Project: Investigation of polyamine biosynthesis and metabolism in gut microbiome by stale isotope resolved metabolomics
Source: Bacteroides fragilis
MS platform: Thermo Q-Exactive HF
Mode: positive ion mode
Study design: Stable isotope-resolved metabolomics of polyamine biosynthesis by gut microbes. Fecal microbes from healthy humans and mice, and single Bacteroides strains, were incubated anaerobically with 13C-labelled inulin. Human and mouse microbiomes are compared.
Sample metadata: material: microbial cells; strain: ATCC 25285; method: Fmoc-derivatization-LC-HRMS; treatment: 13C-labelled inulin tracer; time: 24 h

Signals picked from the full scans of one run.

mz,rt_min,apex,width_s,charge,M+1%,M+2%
176.092,11.32,1.1e6,18,-,-,-
188.071,11.32,9.9e5,6,-,-,-
314.305,11.32,9.3e5,3,-,-,-
164.071,11.32,7.9e5,9,-,-,-
85.077,11.33,3.5e6,4,-,-,-
493.128,11.33,1.6e6,9,1,31,-
346.146,11.33,1.1e6,7,-,-,-
111.092,11.33,9.6e5,5,-,-,-
310.180,11.34,5.2e6,8,1,23,-
204.086,11.34,1.5e6,9,2,31,-
179.082,11.34,1.5e6,7,-,-,-
329.153,11.34,9.7e5,4,2,40,-
332.162,11.35,1.0e6,6,1,24,-
165.070,11.38,2.3e6,9,1,14,-
561.238,11.38,1.1e6,8,1,40,-
121.065,11.39,7.5e6,6,-,-,-
279.232,11.40,9.1e5,14,-,-,-
270.243,11.41,9.9e5,9,-,-,-
94.046,11.42,1.2e6,23,-,-,-
130.159,11.43,2.3e6,14,-,-,-
112.018,11.43,7.8e5,25,-,-,-
113.964,11.44,2.2e6,14,-,-,-
130.086,11.45,3.6e6,2,-,-,-
331.284,11.45,2.5e6,9,1,24,-
124.087,11.45,2.1e6,2,-,-,-
111.092,11.45,1.0e6,9,-,-,-
704.333,11.45,9.0e5,9,1,46,-
112.087,11.45,8.6e5,5,-,-,-
315.280,11.45,8.3e5,9,-,-,-
415.317,11.46,4.7e6,11,1,27,10
313.274,11.46,2.4e6,10,-,-,-
266.248,11.46,1.3e6,15,-,-,-
333.291,11.46,9.9e5,8,1,35,-
361.222,11.47,6.0e6,7,1,21,4
304.184,11.47,1.2e6,9,-,-,-
605.265,11.47,1.0e6,9,1,46,-
399.178,11.47,8.0e5,7,-,-,-
85.077,11.49,5.9e6,2,-,-,-
83.061,11.49,3.9e6,2,-,-,-
110.072,11.49,2.3e6,5,-,-,-
